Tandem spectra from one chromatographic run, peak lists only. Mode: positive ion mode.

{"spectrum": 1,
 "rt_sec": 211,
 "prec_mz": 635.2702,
 "peaks": [[131.085,0.31],[173.101,0.26],[181.102,0.26],[183.118,0.54],[221.121,0.25],[262.156,0.52],[305.080,0.44],[309.181,0.30],[327.193,0.25],[329.211,0.26],[337.181,0.32],[345.198,0.31],[355.115,0.62],[355.192,0.25],[356.194,0.28],[373.204,0.25],[389.211,0.28],[407.218,0.31],[409.245,0.27],[425.229,0.32],[443.232,0.31],[453.231,0.75],[471.232,1.00],[472.242,0.59],[539.230,0.26],[557.233,0.60],[575.245,0.78],[576.254,0.30]]}

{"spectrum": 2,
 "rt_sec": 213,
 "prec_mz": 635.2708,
 "peaks": [[119.085,0.11],[157.101,0.15],[183.117,0.14],[187.112,0.11],[199.149,0.13],[210.102,0.10],[217.131,0.10],[227.143,0.10],[229.085,0.12],[257.156,0.11],[263.163,0.15],[327.195,0.16],[333.169,0.10],[355.192,0.11],[383.221,0.13],[389.213,0.16],[397.239,0.10],[407.221,0.22],[408.226,0.10],[425.236,0.32],[435.216,0.23],[453.228,0.68],[454.229,0.19],[471.231,1.00],[472.235,0.20],[529.246,0.13],[557.232,0.28],[575.243,0.29]]}

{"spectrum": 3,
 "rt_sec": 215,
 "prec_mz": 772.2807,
 "peaks": [[105.017,0.09],[105.036,0.28],[106.037,0.09],[127.044,0.12],[147.044,0.10],[151.070,0.08],[168.038,0.09],[175.036,0.08],[200.983,0.09],[207.067,0.29],[224.107,1.00],[225.110,0.19],[226.111,0.14],[242.065,0.12],[242.117,0.79],[313.264,0.09],[339.135,0.09],[351.110,0.11],[354.656,0.14],[357.133,0.08],[369.116,0.08],[385.145,0.09],[455.142,0.12],[455.702,0.09],[509.359,0.08],[642.784,0.09],[703.258,0.09],[729.395,0.09]]}

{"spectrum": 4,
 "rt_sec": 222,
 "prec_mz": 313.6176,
 "peaks": [[76.023,0.12],[81.068,0.13],[84.046,0.28],[98.979,0.18],[109.067,0.12],[116.987,0.24],[119.085,0.20],[133.100,0.20],[143.083,0.22],[149.061,1.00],[173.135,0.24],[187.110,0.13],[195.121,0.15],[219.060,0.14],[225.084,0.19],[227.057,0.14],[229.096,0.24],[232.094,0.31],[235.097,0.14],[241.748,0.17],[253.069,0.12],[263.034,0.18],[263.093,0.57],[272.117,0.14],[274.069,0.12],[284.095,0.14],[294.074,0.36],[295.128,0.18]]}

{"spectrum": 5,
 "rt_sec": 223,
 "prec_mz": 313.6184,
 "peaks": [[76.039,0.15],[84.042,0.08],[121.099,0.08],[130.048,0.28],[149.061,1.00],[150.066,0.10],[151.030,0.08],[153.011,0.09],[154.054,0.11],[196.096,0.09],[214.055,0.11],[219.077,0.08],[227.098,0.13],[231.087,0.09],[232.102,0.09],[238.099,0.11],[248.111,0.09],[249.095,0.08],[254.088,0.10],[256.067,0.09],[257.101,0.12],[268.222,0.10],[272.041,0.08],[272.112,0.13],[280.124,0.08],[307.312,0.09],[308.093,0.20],[312.051,0.09]]}

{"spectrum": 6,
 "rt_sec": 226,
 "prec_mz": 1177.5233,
 "peaks": [[311.199,0.17],[319.170,0.09],[326.181,0.09],[337.181,0.09],[339.198,0.21],[357.206,0.21],[377.210,0.18],[387.195,0.10],[395.215,0.10],[405.205,0.29],[407.223,0.10],[423.219,0.36],[433.203,0.19],[441.229,0.09],[442.235,0.08],[451.210,0.42],[469.223,1.00],[470.225,0.19],[487.233,0.13],[488.239,0.15],[529.244,0.97],[530.244,0.26],[567.354,0.12],[571.252,0.11],[589.267,0.98],[590.268,0.46],[591.268,0.10],[1177.522,0.10]]}

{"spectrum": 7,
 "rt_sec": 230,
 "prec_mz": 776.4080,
 "peaks": [[123.078,0.18],[183.121,0.19],[190.053,0.20],[195.131,0.28],[201.171,0.35],[207.063,0.67],[213.089,0.71],[213.166,0.19],[220.185,0.18],[341.101,0.21],[355.118,0.21],[374.244,0.20],[399.255,0.29],[411.129,0.23],[417.229,0.21],[417.266,0.71],[423.261,0.34],[441.261,0.26],[459.273,1.00],[477.276,0.31],[478.290,0.21],[519.293,0.38],[537.310,0.87],[538.302,0.29],[559.284,0.26],[579.322,0.69],[619.314,0.19],[776.402,0.36]]}

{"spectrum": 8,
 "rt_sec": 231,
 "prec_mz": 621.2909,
 "peaks": [[145.103,0.35],[161.132,1.00],[171.114,0.57],[175.114,0.40],[187.109,0.34],[195.111,0.50],[201.159,0.51],[207.063,0.43],[209.132,0.35],[227.135,0.38],[289.185,0.37],[324.197,0.35],[331.952,0.48],[421.239,0.55],[423.223,0.40],[439.254,0.62],[440.241,0.38],[451.211,0.34],[457.264,0.70],[467.233,0.58],[469.226,0.64],[487.237,0.42],[499.265,0.50],[500.269,0.40],[517.284,0.42],[547.268,0.64],[587.322,0.45],[621.283,0.52]]}

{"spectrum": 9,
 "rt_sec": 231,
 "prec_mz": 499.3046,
 "peaks": [[99.086,0.09],[107.085,0.32],[119.088,0.15],[133.101,0.64],[134.106,0.10],[135.083,0.25],[137.099,0.36],[173.134,0.14],[185.094,0.11],[187.141,0.09],[205.127,0.11],[209.137,0.09],[235.136,0.09],[242.084,0.14],[243.088,0.17],[258.074,0.33],[258.112,0.31],[259.106,0.12],[279.202,0.13],[373.210,0.11],[410.266,0.09],[417.280,0.12],[463.228,0.10],[463.270,0.16],[481.301,1.00],[482.294,0.35],[497.227,0.11],[499.307,0.32]]}

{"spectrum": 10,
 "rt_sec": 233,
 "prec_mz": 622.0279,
 "peaks": [[137.066,0.06],[193.083,0.06],[207.063,0.12],[208.064,0.11],[209.157,0.07],[221.077,0.05],[247.151,0.05],[249.940,0.06],[255.108,0.06],[264.982,0.06],[269.083,0.08],[317.150,0.06],[331.970,0.07],[349.116,0.05],[359.096,0.06],[384.184,0.06],[399.215,0.05],[443.026,0.05],[451.211,0.06],[457.266,0.05],[469.235,0.13],[478.006,0.06],[499.290,0.05],[530.337,0.06],[539.999,0.13],[547.261,0.06],[587.291,0.07],[622.030,1.00]]}

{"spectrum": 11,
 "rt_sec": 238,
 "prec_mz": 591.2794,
 "peaks": [[131.052,0.46],[145.100,0.22],[183.120,0.28],[199.114,0.57],[264.141,1.00],[265.140,0.40],[282.150,0.40],[299.171,0.23],[337.099,0.23],[341.215,0.24],[383.223,0.49],[393.212,0.39],[407.217,0.28],[418.224,0.21],[425.220,0.27],[435.218,0.36],[443.239,0.39],[452.172,0.21],[453.222,0.49],[454.240,0.31],[459.742,0.23],[471.240,0.95],[472.232,0.40],[489.252,0.26],[509.231,0.22],[531.267,0.35],[540.233,0.25],[588.198,0.22]]}

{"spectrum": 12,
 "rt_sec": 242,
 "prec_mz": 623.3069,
 "peaks": [[123.117,0.15],[149.126,0.16],[160.120,0.14],[183.064,0.15],[183.115,0.22],[209.131,0.14],[241.163,0.15],[255.136,0.15],[263.092,0.14],[271.138,0.18],[287.200,0.18],[324.152,0.15],[375.230,0.15],[395.263,0.16],[415.973,0.19],[423.255,0.27],[425.232,0.28],[429.260,0.17],[435.218,0.15],[441.264,0.17],[453.226,0.34],[459.281,0.43],[460.272,0.17],[469.230,0.18],[471.239,1.00],[472.243,0.29],[475.990,0.15],[547.256,0.17]]}

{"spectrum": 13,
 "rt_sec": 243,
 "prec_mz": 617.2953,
 "peaks": [[185.096,0.06],[195.079,0.10],[213.092,1.00],[214.100,0.06],[357.133,0.05],[375.145,0.20],[376.151,0.07],[617.297,0.06]]}

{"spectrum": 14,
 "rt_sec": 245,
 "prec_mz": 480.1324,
 "peaks": [[127.035,0.10],[131.052,0.11],[141.070,0.18],[153.089,0.11],[157.100,0.15],[161.096,0.24],[171.085,0.10],[173.084,0.11],[178.062,0.11],[181.069,0.12],[202.088,0.26],[203.071,0.12],[230.960,0.10],[244.130,0.27],[247.138,0.13],[254.122,0.24],[269.081,0.13],[272.129,1.00],[276.093,0.11],[295.083,0.14],[315.078,0.11],[319.117,0.12],[349.085,0.10],[440.856,0.11],[461.157,0.11],[465.084,0.10],[465.261,0.11],[480.131,0.19]]}

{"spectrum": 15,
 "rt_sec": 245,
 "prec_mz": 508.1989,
 "peaks": [[105.033,1.00],[121.064,0.47],[121.104,0.11],[122.069,0.14],[123.043,0.18],[135.087,0.12],[138.094,0.58],[169.065,0.11],[201.061,0.11],[204.194,0.12],[220.120,0.18],[221.084,0.16],[231.068,0.15],[245.081,0.19],[249.077,0.27],[261.180,0.16],[267.061,0.16],[289.050,0.30],[296.125,0.11],[371.111,0.11],[392.363,0.15],[413.041,0.11],[445.092,0.11],[445.230,0.11],[452.233,0.14],[482.696,0.18],[505.126,0.18],[508.205,0.62]]}

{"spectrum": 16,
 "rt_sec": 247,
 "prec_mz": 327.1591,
 "peaks": [[125.098,0.09],[145.050,0.08],[152.067,0.10],[155.058,0.07],[163.048,0.14],[177.056,0.08],[194.066,0.12],[200.042,0.09],[214.057,0.08],[226.103,0.09],[227.075,0.11],[228.090,0.07],[238.923,0.13],[239.069,0.42],[240.070,0.09],[253.076,0.08],[254.094,0.14],[255.065,0.14],[259.092,0.21],[265.025,0.09],[271.104,0.16],[273.100,0.11],[285.121,0.28],[294.103,0.08],[296.071,0.07],[325.115,0.14],[325.140,0.15],[327.156,1.00]]}

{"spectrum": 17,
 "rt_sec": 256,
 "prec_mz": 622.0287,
 "peaks": [[99.048,0.08],[111.044,0.08],[151.076,0.06],[163.044,0.06],[171.117,0.06],[175.109,0.06],[204.975,0.09],[213.099,0.09],[218.124,0.11],[245.192,0.07],[245.930,0.08],[247.937,0.10],[250.092,0.06],[331.955,0.08],[339.246,0.06],[349.128,0.12],[395.295,0.06],[403.098,0.07],[415.971,0.07],[416.083,0.06],[441.255,0.09],[455.235,0.06],[497.699,0.08],[535.128,0.06],[540.014,0.12],[558.012,0.08],[609.196,0.06],[622.029,1.00]]}

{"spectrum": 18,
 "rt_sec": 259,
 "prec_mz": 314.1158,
 "peaks": [[83.048,0.06],[97.992,0.07],[99.047,0.12],[105.037,0.07],[134.074,0.08],[144.975,0.06],[145.092,0.06],[149.058,1.00],[183.005,0.08],[189.067,0.09],[193.094,0.06],[199.995,0.06],[204.036,0.06],[215.040,0.10],[215.084,0.07],[229.106,0.08],[232.116,0.06],[238.089,0.15],[243.087,0.09],[251.102,0.14],[258.112,0.07],[260.104,0.10],[282.100,0.17],[282.144,0.07],[284.081,0.06],[291.099,0.08],[293.034,0.06],[304.187,0.06]]}

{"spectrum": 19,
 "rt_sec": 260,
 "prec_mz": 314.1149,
 "peaks": [[99.042,0.10],[107.049,0.06],[132.055,0.07],[136.020,0.07],[147.119,0.07],[149.032,0.06],[149.058,1.00],[150.067,0.11],[161.061,0.12],[162.033,0.08],[165.074,0.07],[179.019,0.07],[186.065,0.07],[197.040,0.07],[210.105,0.06],[211.044,0.07],[215.101,0.06],[224.078,0.05],[230.075,0.10],[233.070,0.08],[237.124,0.05],[243.063,0.07],[257.089,0.09],[258.080,0.10],[270.206,0.05],[281.053,0.07],[291.097,0.18],[312.130,0.09]]}

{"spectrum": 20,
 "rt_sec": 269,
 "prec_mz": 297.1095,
 "peaks": [[81.032,0.11],[93.069,0.10],[109.101,0.11],[123.080,0.10],[151.109,0.06],[163.038,0.11],[171.041,0.13],[175.037,0.21],[175.076,0.13],[176.994,0.05],[187.111,0.09],[193.081,0.08],[199.096,0.09],[217.194,0.09],[219.096,0.10],[240.094,0.09],[241.085,0.11],[242.064,0.11],[245.070,0.09],[254.815,0.10],[276.043,0.10],[295.162,0.20],[295.208,0.06],[297.109,1.00]]}

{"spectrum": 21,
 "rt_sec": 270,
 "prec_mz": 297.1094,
 "peaks": [[95.051,0.09],[97.091,0.12],[131.052,0.09],[133.066,0.12],[135.108,0.09],[147.036,0.11],[151.116,0.09],[163.110,0.07],[175.040,0.15],[176.042,0.10],[185.015,0.09],[191.075,0.10],[201.056,0.06],[217.047,0.09],[227.071,0.09],[232.928,0.10],[244.092,0.09],[250.938,0.10],[258.077,0.06],[273.012,0.09],[273.088,0.09],[282.089,0.07],[294.081,0.09],[295.080,0.13],[297.112,1.00]]}

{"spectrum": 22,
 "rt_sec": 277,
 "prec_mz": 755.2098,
 "peaks": [[157.065,0.06],[267.063,1.00],[268.064,0.14],[269.075,0.05],[285.076,0.25],[511.134,0.28],[512.124,0.07]]}

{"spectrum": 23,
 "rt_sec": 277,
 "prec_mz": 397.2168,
 "peaks": [[145.066,0.05],[155.086,0.13],[157.065,0.06],[158.070,0.07],[169.069,0.05],[171.081,0.05],[173.096,0.30],[174.099,0.04],[181.068,0.06],[197.097,0.20],[199.112,0.14],[205.100,0.06],[213.128,0.05],[219.079,0.06],[223.116,0.05],[225.127,0.05],[237.127,0.08],[265.160,0.22],[275.144,0.04],[303.138,1.00],[304.142,0.19],[305.147,0.04],[397.215,0.25]]}

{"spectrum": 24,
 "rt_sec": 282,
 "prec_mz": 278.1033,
 "peaks": [[100.077,0.06],[111.004,0.06],[113.057,0.07],[121.028,0.20],[143.085,0.07],[149.049,0.05],[152.050,0.09],[166.050,1.00],[188.045,0.06],[190.020,0.07],[204.086,0.05],[214.055,0.09],[233.077,0.06],[235.749,0.06],[235.945,0.07],[239.108,0.06],[278.105,0.16]]}

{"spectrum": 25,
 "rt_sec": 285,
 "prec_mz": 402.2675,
 "peaks": [[119.015,0.12],[119.089,0.08],[120.081,0.06],[132.091,0.06],[133.101,0.12],[135.116,0.11],[136.989,0.06],[137.026,1.00],[141.022,0.07],[147.110,0.08],[163.150,0.06],[187.003,0.06],[195.077,0.07],[203.179,0.13],[250.939,0.05],[251.070,0.05],[286.043,0.04],[291.183,0.05],[318.386,0.09],[326.991,0.05],[331.044,0.06],[349.984,0.06],[354.114,0.06],[358.951,0.05],[359.220,0.06],[360.062,0.05],[361.072,0.05],[364.082,0.08]]}

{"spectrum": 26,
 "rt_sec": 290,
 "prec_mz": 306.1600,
 "peaks": [[95.015,0.13],[129.064,0.13],[134.061,1.00],[135.063,0.18],[150.061,0.17],[161.024,0.13],[166.060,0.14],[180.058,0.18],[203.147,0.12],[205.054,0.15],[231.060,0.15],[231.089,0.12],[233.073,0.13],[240.182,0.14],[241.050,0.13],[247.121,0.20],[259.129,0.14],[260.107,0.20],[282.035,0.17],[282.093,0.85],[288.106,0.15],[288.153,0.15],[291.099,0.22],[292.734,0.16],[302.085,0.13],[302.174,0.13],[303.058,0.13],[306.156,0.67]]}

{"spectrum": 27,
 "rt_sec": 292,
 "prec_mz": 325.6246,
 "peaks": [[113.966,1.00],[120.045,0.29],[155.084,0.37],[156.090,0.29],[161.067,0.43],[163.078,0.34],[175.016,0.33],[177.013,0.29],[181.063,0.29],[187.966,0.39],[194.070,0.43],[195.057,0.48],[206.075,0.34],[207.085,0.30],[220.129,0.36],[222.063,0.35],[239.069,0.74],[254.061,0.35],[259.097,0.33],[271.076,0.49],[271.102,0.56],[285.111,0.83],[293.063,0.36],[297.109,0.67],[298.115,0.40],[302.097,0.50],[303.106,0.33],[321.077,0.33]]}

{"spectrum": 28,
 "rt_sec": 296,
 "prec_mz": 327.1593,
 "peaks": [[120.080,0.06],[144.074,0.10],[145.088,0.06],[147.045,0.08],[155.081,0.06],[157.103,0.06],[171.044,0.08],[197.094,0.10],[199.078,0.06],[203.039,0.07],[208.116,0.06],[213.062,0.06],[217.090,0.06],[225.090,0.08],[227.885,0.06],[229.092,0.06],[239.071,0.15],[240.071,0.10],[245.073,0.09],[249.053,0.07],[259.104,0.13],[270.077,0.07],[271.097,0.28],[279.104,0.08],[284.099,0.06],[285.118,0.13],[297.118,0.18],[327.160,1.00]]}

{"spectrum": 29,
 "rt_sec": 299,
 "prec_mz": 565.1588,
 "peaks": [[109.030,0.06],[120.042,0.06],[134.056,0.10],[144.100,0.06],[181.121,0.06],[196.085,0.07],[226.953,0.05],[232.119,0.09],[261.180,0.05],[272.093,0.18],[288.089,0.05],[290.061,0.06],[294.075,1.00],[295.073,0.30],[310.926,0.06],[331.212,0.06],[333.753,0.05],[335.103,0.12],[339.092,0.09],[346.061,0.09],[364.077,0.05],[433.101,0.07],[453.129,0.05],[506.973,0.07],[526.156,0.09],[532.229,0.06],[549.086,0.06],[563.180,0.12]]}

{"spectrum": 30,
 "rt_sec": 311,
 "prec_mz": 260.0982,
 "peaks": [[144.091,0.06],[161.065,0.11],[169.060,0.07],[170.080,0.11],[174.033,0.06],[174.070,0.10],[182.117,0.07],[185.059,0.06],[189.056,0.16],[191.033,0.08],[191.066,0.07],[199.042,0.10],[200.077,0.08],[203.036,0.15],[203.151,0.07],[204.003,0.07],[205.051,0.48],[206.040,0.07],[217.046,0.46],[218.096,0.09],[227.071,0.17],[228.075,0.20],[229.050,1.00],[230.066,0.08],[241.090,0.23],[243.085,0.19],[244.071,0.17],[258.151,0.08]]}

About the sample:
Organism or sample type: Citrus sinensis
MS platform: maXis 4G
Study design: Citrus trees in groves affected by huanglongbing (HLB, citrus greening) were sampled for leaves, roots and budwood, and extracted with ethanol for untargeted metabolomics. The design compares tissues and disease ratings across rootstocks, scions and groves.
Preparation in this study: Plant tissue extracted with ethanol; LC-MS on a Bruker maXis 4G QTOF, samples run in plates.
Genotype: rootstock: Swingle
Health: Unclassified
Material: Roots
Hlb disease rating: 2
Strain: Valencia
Dataset: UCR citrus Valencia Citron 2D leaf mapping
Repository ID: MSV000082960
